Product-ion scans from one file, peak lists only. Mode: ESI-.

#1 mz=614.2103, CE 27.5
59.014 2
61.988 100
71.014 1
96.960 2
125.025 1
169.014 1
189.020 1
241.002 3
342.070 1
452.106 2

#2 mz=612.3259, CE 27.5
59.014 4
60.993 3
61.988 100
71.014 1
88.988 21
89.025 1
136.053 2
163.077 1
165.020 1
166.027 1
180.079 1
181.087 2
195.066 1
227.129 1

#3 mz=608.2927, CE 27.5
59.014 1
61.988 100
71.014 1
78.959 1

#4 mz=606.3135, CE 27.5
61.988 100

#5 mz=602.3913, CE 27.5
61.988 100

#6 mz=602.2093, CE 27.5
59.014 4
61.988 43
71.014 3
85.029 1
87.009 1
88.988 1
95.014 2
96.960 4
97.030 1
101.025 2
107.014 3
111.009 2
123.009 11
125.025 24
137.025 2
139.004 3
140.012 2
141.020 1
151.004 8
168.007 3
169.014 37
170.018 2
181.050 1
211.025 3
271.046 3
313.056 2
433.076 1
465.070 1
539.213 100
540.216 20

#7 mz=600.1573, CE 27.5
61.988 100
167.035 2

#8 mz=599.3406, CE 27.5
61.988 100
171.103 1

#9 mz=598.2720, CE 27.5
59.014 2
61.988 100
71.014 1
89.024 1

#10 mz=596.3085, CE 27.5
59.014 2
61.988 100
71.014 2
101.025 1
405.284 1
441.300 1
453.301 1
455.280 1
464.331 2
471.311 7
472.318 1
485.291 29
486.295 4
533.312 90
534.315 16

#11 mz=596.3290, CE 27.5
61.988 100
88.988 2
243.197 1

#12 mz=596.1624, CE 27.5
59.014 1
61.988 100
371.114 2

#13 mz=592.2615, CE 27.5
61.988 100
121.030 2
209.045 1

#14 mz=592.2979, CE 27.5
61.988 100
78.959 1
209.118 2

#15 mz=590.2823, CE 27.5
61.988 100

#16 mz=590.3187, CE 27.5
61.988 100
78.959 2
152.996 1
211.134 1

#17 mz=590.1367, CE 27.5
59.014 1
61.988 8
71.014 2
107.014 5
111.009 3
113.024 2
123.009 11
125.025 27
136.988 1
139.004 4
139.040 1
140.012 4
149.025 3
150.032 13
151.004 7
151.039 2
163.040 2
165.056 9
168.007 7
169.015 46
170.018 2
183.030 5
195.066 2
211.025 5
225.041 5
271.046 2
285.062 6
297.061 2
313.056 18
327.072 2
385.077 3
479.119 27
480.123 4
509.130 5
527.140 100
528.144 16

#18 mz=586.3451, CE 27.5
61.988 100
125.025 1
169.014 1
523.218 3

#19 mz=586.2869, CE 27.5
61.988 100

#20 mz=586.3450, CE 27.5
61.988 100
346.138 1

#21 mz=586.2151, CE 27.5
59.014 1
61.988 100
125.025 2
169.015 2

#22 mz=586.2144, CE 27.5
61.988 100

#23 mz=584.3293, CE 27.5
61.988 100
69.375 1

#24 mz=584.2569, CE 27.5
59.014 2
61.988 100
71.014 1
96.960 1
169.014 1
524.270 1

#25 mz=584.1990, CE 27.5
61.988 100
169.014 1

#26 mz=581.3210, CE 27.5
61.988 100
279.233 1
504.308 1

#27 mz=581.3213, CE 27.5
59.014 1
61.988 100
279.233 2

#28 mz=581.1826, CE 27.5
59.014 10
61.988 14
71.014 3
78.959 100
96.970 5
99.926 12
115.921 38
116.929 32
150.980 4
152.996 26
164.905 3
171.006 13
172.955 7
178.885 5
179.892 39
180.900 31
194.879 3
196.895 60
205.908 5
206.916 3
208.895 3
221.903 3
234.910 3
235.918 10
236.926 27
252.921 3
278.937 5
292.953 3
310.962 8
473.140 6
490.141 5
533.161 4
545.161 8
563.171 7
564.178 3
581.183 87

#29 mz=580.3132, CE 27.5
61.988 100
517.317 12
518.320 2

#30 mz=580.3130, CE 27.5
61.988 100
517.317 16
518.320 3

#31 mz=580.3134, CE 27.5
59.014 2
61.988 100
517.317 6

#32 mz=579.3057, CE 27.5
59.014 1
61.988 100
277.217 2

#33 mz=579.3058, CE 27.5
59.014 1
61.988 100
277.217 1
502.292 1

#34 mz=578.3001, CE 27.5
59.014 2
61.988 100
453.303 1
515.301 15
516.304 3

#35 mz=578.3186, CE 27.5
61.988 100
80.965 2

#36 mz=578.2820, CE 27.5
59.014 1
61.988 100

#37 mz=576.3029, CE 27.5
61.988 100

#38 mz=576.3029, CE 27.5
61.988 100

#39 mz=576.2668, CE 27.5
59.014 1
61.988 100

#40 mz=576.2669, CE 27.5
59.014 1
61.988 100

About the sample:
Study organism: Quercus aliena var. acutiserrata
MS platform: Q Exactive
Dataset: Reference metabolome of Quercus aliena var. acutiserrata, several tissues, redundant spectra removed
